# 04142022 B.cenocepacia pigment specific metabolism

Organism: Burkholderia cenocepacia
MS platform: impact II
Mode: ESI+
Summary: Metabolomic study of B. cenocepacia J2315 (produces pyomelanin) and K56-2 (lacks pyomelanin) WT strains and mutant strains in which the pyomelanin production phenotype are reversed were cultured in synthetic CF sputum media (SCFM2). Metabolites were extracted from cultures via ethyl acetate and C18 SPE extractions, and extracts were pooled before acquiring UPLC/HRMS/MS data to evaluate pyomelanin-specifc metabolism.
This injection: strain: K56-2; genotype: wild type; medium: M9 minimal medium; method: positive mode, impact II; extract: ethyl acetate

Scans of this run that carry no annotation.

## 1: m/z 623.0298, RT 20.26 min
M/Z | 125.9907 | 311.2950 | 331.9550 | 340.3585 | 351.9597 | 393.9708 | 413.9780 | 415.9728 | 455.9882 | 475.9949 | 477.9896 | 540.0071 | 558.0197 | 623.0307
Int. | 13 | 41 | 20 | 38 | 22 | 35 | 22 | 22 | 23 | 26 | 44 | 80 | 20 | 100

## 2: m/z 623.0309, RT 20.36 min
M/Z | 289.9425 | 311.2946 | 331.9547 | 340.3578 | 351.9586 | 393.9723 | 455.9871 | 475.9939 | 477.9893 | 540.0063 | 558.0167 | 623.0309
Int. | 19 | 62 | 32 | 53 | 20 | 34 | 29 | 30 | 43 | 89 | 34 | 100

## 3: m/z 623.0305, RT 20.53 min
M/Z | 125.9909 | 289.9424 | 311.2940 | 331.9526 | 340.3582 | 351.9622 | 393.9716 | 413.9771 | 415.9719 | 455.9888 | 475.9935 | 477.9909 | 540.0070 | 558.0194 | 623.0317
Int. | 11 | 13 | 42 | 18 | 48 | 19 | 32 | 20 | 18 | 23 | 28 | 38 | 63 | 23 | 100

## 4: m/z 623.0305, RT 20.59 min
M/Z | 269.9359 | 311.2942 | 331.9541 | 340.3575 | 393.9701 | 413.9773 | 415.9749 | 455.9857 | 475.9916 | 477.9881 | 540.0055 | 558.0145 | 623.0316
Int. | 14 | 49 | 28 | 75 | 42 | 27 | 25 | 22 | 31 | 47 | 87 | 28 | 100

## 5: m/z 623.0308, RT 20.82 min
M/Z | 115.0861 | 237.2222 | 311.2939 | 331.9539 | 340.3571 | 351.9585 | 393.9711 | 413.9764 | 455.9879 | 475.9953 | 477.9892 | 540.0070 | 558.0193 | 623.0322
Int. | 32 | 25 | 100 | 16 | 91 | 21 | 30 | 22 | 21 | 28 | 32 | 64 | 27 | 90

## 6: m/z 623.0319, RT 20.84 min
M/Z | 114.0548 | 115.0861 | 237.2207 | 311.2940 | 340.3577 | 477.9900 | 540.0071 | 623.0333
Int. | 22 | 34 | 26 | 50 | 70 | 19 | 50 | 100

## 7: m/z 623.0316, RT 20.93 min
M/Z | 115.0869 | 237.2212 | 311.2939 | 340.3563 | 477.9889 | 540.0061 | 623.0304
Int. | 29 | 27 | 53 | 62 | 15 | 41 | 100

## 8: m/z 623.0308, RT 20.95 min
M/Z | 115.0865 | 237.2200 | 311.2929 | 340.3566 | 540.0080 | 623.0314
Int. | 33 | 27 | 48 | 78 | 30 | 100

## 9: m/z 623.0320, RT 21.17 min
M/Z | 115.0858 | 237.2228 | 311.2936 | 340.3569 | 477.9898 | 540.0068 | 623.0309
Int. | 64 | 23 | 74 | 86 | 27 | 39 | 100

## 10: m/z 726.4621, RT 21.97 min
M/Z | 413.2765 | 685.4339 | 686.4371 | 687.4400
Int. | 6 | 100 | 45 | 10

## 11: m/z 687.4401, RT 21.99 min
M/Z | 685.4338 | 687.4399
Int. | 100 | 16

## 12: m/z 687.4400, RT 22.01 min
M/Z | 685.4338 | 687.4402
Int. | 100 | 15

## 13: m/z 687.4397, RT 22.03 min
M/Z | 685.4338 | 687.4394
Int. | 100 | 15

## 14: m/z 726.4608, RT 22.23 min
M/Z | 413.2753 | 685.4338 | 686.4370 | 687.4374
Int. | 3 | 100 | 50 | 10

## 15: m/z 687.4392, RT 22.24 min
M/Z | 685.4340 | 687.4412
Int. | 100 | 15

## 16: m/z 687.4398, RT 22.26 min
M/Z | 685.4337 | 687.4406
Int. | 100 | 15

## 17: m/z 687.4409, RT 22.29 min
M/Z | 685.4350 | 687.4415
Int. | 100 | 15

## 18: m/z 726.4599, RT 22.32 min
M/Z | 413.2753 | 685.4340 | 686.4382 | 687.4410
Int. | 4 | 100 | 45 | 10

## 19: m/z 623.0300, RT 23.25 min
M/Z | 115.0868 | 125.9910 | 186.9626 | 267.9418 | 269.9367 | 274.9322 | 287.9481 | 289.9426 | 290.9271 | 291.9393 | 292.9238 | 309.9503 | 311.9485 | 329.9591 | 331.9540 | 333.9486 | 349.9646 | 351.9610 | 352.9450 | 353.9561 | 371.9686 | 373.9652 | 393.9707 | 395.9683 | 411.9813 | 413.9770 | 415.9740 | 455.9873 | 457.9825 | 475.9958 | 477.9896 | 478.9905 | 540.0073 | 541.0082 | 558.0190 | 623.0328
Int. | 15 | 14 | 8 | 10 | 12 | 11 | 10 | 23 | 13 | 15 | 8 | 8 | 10 | 10 | 29 | 11 | 8 | 23 | 6 | 13 | 6 | 11 | 48 | 10 | 7 | 31 | 23 | 36 | 12 | 40 | 48 | 8 | 100 | 11 | 32 | 99

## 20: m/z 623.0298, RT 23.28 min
M/Z | 115.0860 | 125.9906 | 229.9219 | 248.9797 | 267.9421 | 269.9359 | 274.9335 | 287.9465 | 289.9435 | 290.9282 | 291.9393 | 292.9220 | 309.9492 | 311.9479 | 329.9583 | 331.9523 | 333.9488 | 351.9609 | 352.9429 | 353.9545 | 371.9695 | 373.9642 | 391.9766 | 393.9708 | 395.9642 | 411.9822 | 413.9771 | 415.9724 | 455.9877 | 457.9843 | 475.9939 | 477.9888 | 540.0061 | 541.0090 | 558.0173 | 623.0316
Int. | 11 | 15 | 6 | 8 | 8 | 22 | 8 | 12 | 17 | 15 | 14 | 7 | 8 | 12 | 10 | 34 | 11 | 25 | 9 | 13 | 7 | 10 | 7 | 54 | 8 | 7 | 29 | 29 | 33 | 15 | 40 | 55 | 100 | 12 | 38 | 100

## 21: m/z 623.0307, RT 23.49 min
M/Z | 125.9915 | 186.9622 | 248.9792 | 267.9415 | 269.9366 | 274.9313 | 287.9480 | 289.9431 | 290.9266 | 291.9373 | 292.9230 | 309.9518 | 311.9464 | 329.9572 | 331.9538 | 333.9493 | 349.9625 | 351.9593 | 352.9450 | 353.9552 | 371.9667 | 373.9634 | 391.9738 | 393.9701 | 395.9665 | 411.9799 | 413.9761 | 415.9720 | 455.9878 | 457.9836 | 475.9931 | 477.9893 | 540.0065 | 541.0087 | 558.0159 | 623.0307
Int. | 13 | 7 | 8 | 8 | 17 | 9 | 7 | 23 | 15 | 11 | 8 | 7 | 11 | 11 | 37 | 13 | 7 | 22 | 10 | 14 | 7 | 10 | 8 | 53 | 9 | 8 | 34 | 27 | 34 | 10 | 38 | 54 | 100 | 12 | 34 | 92

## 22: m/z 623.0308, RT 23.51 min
M/Z | 125.9915 | 168.0007 | 186.9623 | 248.9167 | 248.9795 | 267.9405 | 269.9369 | 274.9321 | 287.9472 | 289.9425 | 290.9267 | 291.9386 | 311.9472 | 329.9579 | 331.9532 | 333.9493 | 349.9635 | 351.9601 | 352.9465 | 353.9565 | 373.9636 | 391.9751 | 393.9706 | 395.9679 | 413.9767 | 415.9734 | 416.9691 | 455.9877 | 457.9841 | 475.9943 | 477.9899 | 478.9912 | 540.0063 | 541.0094 | 558.0162 | 623.0310
Int. | 14 | 7 | 8 | 6 | 8 | 8 | 15 | 12 | 11 | 25 | 12 | 14 | 10 | 10 | 38 | 12 | 9 | 24 | 9 | 12 | 10 | 7 | 54 | 9 | 34 | 26 | 6 | 38 | 10 | 37 | 50 | 8 | 100 | 11 | 35 | 93

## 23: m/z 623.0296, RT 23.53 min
M/Z | 125.9909 | 168.0021 | 245.9371 | 248.9791 | 267.9408 | 269.9375 | 274.9317 | 287.9492 | 289.9427 | 290.9270 | 291.9397 | 309.9509 | 311.9467 | 329.9594 | 331.9536 | 333.9510 | 349.9655 | 351.9595 | 352.9460 | 353.9563 | 371.9708 | 373.9640 | 391.9770 | 393.9707 | 395.9670 | 411.9844 | 413.9778 | 415.9735 | 455.9879 | 457.9827 | 475.9940 | 477.9910 | 540.0068 | 541.0101 | 558.0173 | 623.0318
Int. | 14 | 7 | 8 | 7 | 8 | 16 | 11 | 7 | 22 | 15 | 11 | 7 | 9 | 10 | 32 | 10 | 7 | 26 | 8 | 12 | 7 | 11 | 7 | 54 | 11 | 7 | 34 | 25 | 37 | 13 | 38 | 51 | 100 | 11 | 38 | 91

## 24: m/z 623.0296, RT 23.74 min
M/Z | 125.9906 | 168.0014 | 186.9632 | 267.9415 | 269.9383 | 274.9317 | 287.9475 | 289.9430 | 290.9276 | 291.9398 | 292.9217 | 309.9516 | 311.9483 | 329.9597 | 331.9533 | 333.9513 | 349.9639 | 351.9601 | 352.9454 | 353.9546 | 373.9650 | 391.9761 | 393.9699 | 395.9651 | 413.9772 | 415.9728 | 416.9625 | 455.9877 | 457.9843 | 475.9946 | 477.9903 | 478.9902 | 540.0061 | 541.0082 | 558.0169 | 623.0316
Int. | 12 | 8 | 11 | 8 | 18 | 8 | 10 | 22 | 14 | 13 | 7 | 7 | 10 | 12 | 34 | 9 | 8 | 22 | 9 | 11 | 10 | 7 | 61 | 9 | 31 | 29 | 7 | 35 | 13 | 39 | 57 | 8 | 100 | 12 | 33 | 100

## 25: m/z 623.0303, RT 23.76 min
M/Z | 125.9909 | 186.9637 | 229.9212 | 248.9788 | 267.9419 | 269.9370 | 274.9320 | 287.9476 | 289.9424 | 290.9270 | 291.9390 | 292.9234 | 309.9523 | 311.9473 | 329.9579 | 331.9537 | 333.9494 | 349.9649 | 351.9606 | 352.9457 | 353.9574 | 373.9648 | 391.9734 | 393.9708 | 395.9681 | 413.9766 | 415.9738 | 455.9882 | 457.9842 | 475.9940 | 477.9901 | 478.9925 | 540.0076 | 541.0089 | 558.0163 | 623.0312
Int. | 15 | 6 | 8 | 6 | 8 | 17 | 12 | 10 | 20 | 11 | 12 | 7 | 10 | 9 | 11 | 34 | 11 | 8 | 22 | 8 | 11 | 11 | 7 | 53 | 10 | 35 | 26 | 38 | 9 | 39 | 50 | 6 | 100 | 13 | 35 | 100

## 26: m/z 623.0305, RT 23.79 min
M/Z | 125.9912 | 186.9636 | 248.9792 | 267.9418 | 269.9368 | 274.9319 | 287.9480 | 289.9425 | 290.0069 | 290.9270 | 291.9398 | 309.9520 | 311.9497 | 329.9576 | 331.9534 | 333.9484 | 349.9646 | 351.9618 | 352.9428 | 353.9551 | 373.9656 | 393.9705 | 395.9657 | 411.9827 | 413.9770 | 415.9726 | 416.9635 | 455.9875 | 457.9837 | 475.9943 | 477.9899 | 478.9890 | 540.0068 | 541.0108 | 558.0178 | 623.0328
Int. | 12 | 5 | 6 | 5 | 13 | 6 | 6 | 14 | 5 | 9 | 7 | 7 | 6 | 6 | 23 | 7 | 7 | 14 | 7 | 9 | 8 | 45 | 5 | 6 | 26 | 21 | 5 | 30 | 9 | 37 | 47 | 6 | 78 | 11 | 32 | 100

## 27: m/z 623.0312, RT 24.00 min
M/Z | 125.9910 | 186.9633 | 248.9798 | 267.9409 | 269.9372 | 274.9330 | 287.9473 | 289.9439 | 290.9286 | 291.9389 | 292.9239 | 309.9510 | 311.9460 | 329.9586 | 331.9534 | 333.9487 | 349.9654 | 351.9602 | 352.9451 | 353.9559 | 373.9644 | 391.9748 | 393.9707 | 395.9656 | 413.9774 | 414.9675 | 415.9728 | 455.9872 | 457.9836 | 475.9939 | 477.9894 | 478.9888 | 540.0070 | 541.0113 | 558.0176 | 623.0312
Int. | 13 | 9 | 9 | 9 | 20 | 8 | 12 | 20 | 14 | 13 | 9 | 7 | 9 | 13 | 40 | 12 | 8 | 23 | 8 | 15 | 11 | 8 | 55 | 12 | 37 | 7 | 32 | 35 | 10 | 44 | 64 | 8 | 100 | 12 | 42 | 98

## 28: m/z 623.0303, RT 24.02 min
M/Z | 125.9915 | 186.9630 | 229.9221 | 245.9366 | 247.9320 | 267.9396 | 269.9369 | 274.9319 | 287.9467 | 289.9442 | 290.9269 | 291.9371 | 309.9507 | 311.9492 | 329.9593 | 331.9541 | 333.9512 | 349.9644 | 351.9599 | 352.9442 | 353.9571 | 373.9645 | 393.9711 | 395.9662 | 411.9809 | 413.9763 | 415.9726 | 455.9871 | 457.9836 | 475.9957 | 477.9901 | 478.9923 | 540.0066 | 541.0112 | 558.0165 | 623.0318
Int. | 16 | 9 | 7 | 7 | 7 | 8 | 20 | 8 | 8 | 18 | 14 | 14 | 7 | 11 | 9 | 30 | 10 | 8 | 24 | 7 | 10 | 11 | 49 | 13 | 8 | 31 | 29 | 40 | 10 | 38 | 53 | 7 | 96 | 11 | 36 | 100

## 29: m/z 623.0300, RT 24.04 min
M/Z | 125.9914 | 186.9625 | 191.9583 | 227.9258 | 247.9337 | 248.9807 | 267.9408 | 269.9378 | 274.9323 | 287.9447 | 289.9439 | 290.9281 | 291.9378 | 292.9238 | 309.9515 | 311.9482 | 329.9605 | 331.9542 | 333.9472 | 349.9638 | 351.9615 | 353.9550 | 373.9641 | 391.9743 | 393.9719 | 395.9688 | 413.9774 | 415.9738 | 455.9887 | 457.9843 | 475.9957 | 477.9896 | 540.0067 | 541.0100 | 558.0183 | 623.0314
Int. | 16 | 9 | 7 | 7 | 9 | 9 | 10 | 16 | 9 | 10 | 30 | 16 | 15 | 10 | 9 | 13 | 12 | 35 | 11 | 10 | 24 | 14 | 12 | 8 | 53 | 14 | 35 | 29 | 41 | 17 | 50 | 56 | 100 | 14 | 37 | 95

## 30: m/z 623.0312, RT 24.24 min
M/Z | 125.9915 | 269.9358 | 289.9437 | 290.9279 | 291.9393 | 329.9572 | 331.9548 | 333.9484 | 351.9604 | 393.9711 | 413.9780 | 415.9728 | 455.9867 | 475.9940 | 477.9897 | 540.0070 | 558.0170 | 623.0313
Int. | 14 | 13 | 17 | 11 | 9 | 11 | 24 | 11 | 16 | 33 | 22 | 20 | 23 | 34 | 45 | 75 | 34 | 100

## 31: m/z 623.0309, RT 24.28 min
M/Z | 125.9916 | 186.9624 | 267.9413 | 269.9391 | 289.9425 | 290.9258 | 291.9403 | 311.9479 | 331.9536 | 333.9510 | 351.9601 | 352.9457 | 353.9540 | 393.9701 | 413.9772 | 415.9729 | 455.9892 | 475.9951 | 477.9900 | 540.0059 | 558.0176 | 623.0318
Int. | 14 | 11 | 9 | 14 | 23 | 14 | 13 | 13 | 31 | 9 | 17 | 12 | 19 | 47 | 26 | 26 | 37 | 33 | 56 | 89 | 32 | 100

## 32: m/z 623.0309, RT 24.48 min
M/Z | 125.9922 | 186.9633 | 267.9427 | 269.9369 | 289.9436 | 290.9276 | 291.9396 | 329.9583 | 331.9535 | 333.9515 | 351.9608 | 353.9562 | 393.9705 | 395.9677 | 413.9793 | 415.9752 | 455.9890 | 457.9835 | 475.9957 | 477.9927 | 540.0071 | 541.0104 | 558.0162 | 623.0331
Int. | 13 | 9 | 11 | 19 | 26 | 17 | 14 | 11 | 30 | 12 | 22 | 13 | 48 | 10 | 30 | 23 | 34 | 12 | 27 | 51 | 100 | 10 | 36 | 94

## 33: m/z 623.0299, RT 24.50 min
M/Z | 125.9911 | 289.9436 | 290.9269 | 331.9537 | 351.9601 | 373.9632 | 393.9709 | 413.9764 | 455.9864 | 475.9944 | 477.9891 | 540.0063 | 558.0173 | 623.0311
Int. | 16 | 17 | 11 | 27 | 14 | 13 | 42 | 20 | 25 | 27 | 30 | 74 | 35 | 100

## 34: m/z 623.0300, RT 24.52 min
M/Z | 125.9911 | 186.9645 | 269.9379 | 289.9443 | 290.9277 | 291.9400 | 311.9484 | 329.9588 | 331.9543 | 333.9503 | 351.9597 | 353.9551 | 393.9713 | 413.9785 | 415.9740 | 455.9878 | 457.9837 | 475.9947 | 477.9892 | 540.0070 | 541.0106 | 558.0162 | 623.0325
Int. | 14 | 8 | 17 | 18 | 10 | 14 | 8 | 12 | 27 | 10 | 19 | 12 | 41 | 26 | 19 | 24 | 9 | 30 | 41 | 72 | 12 | 24 | 100
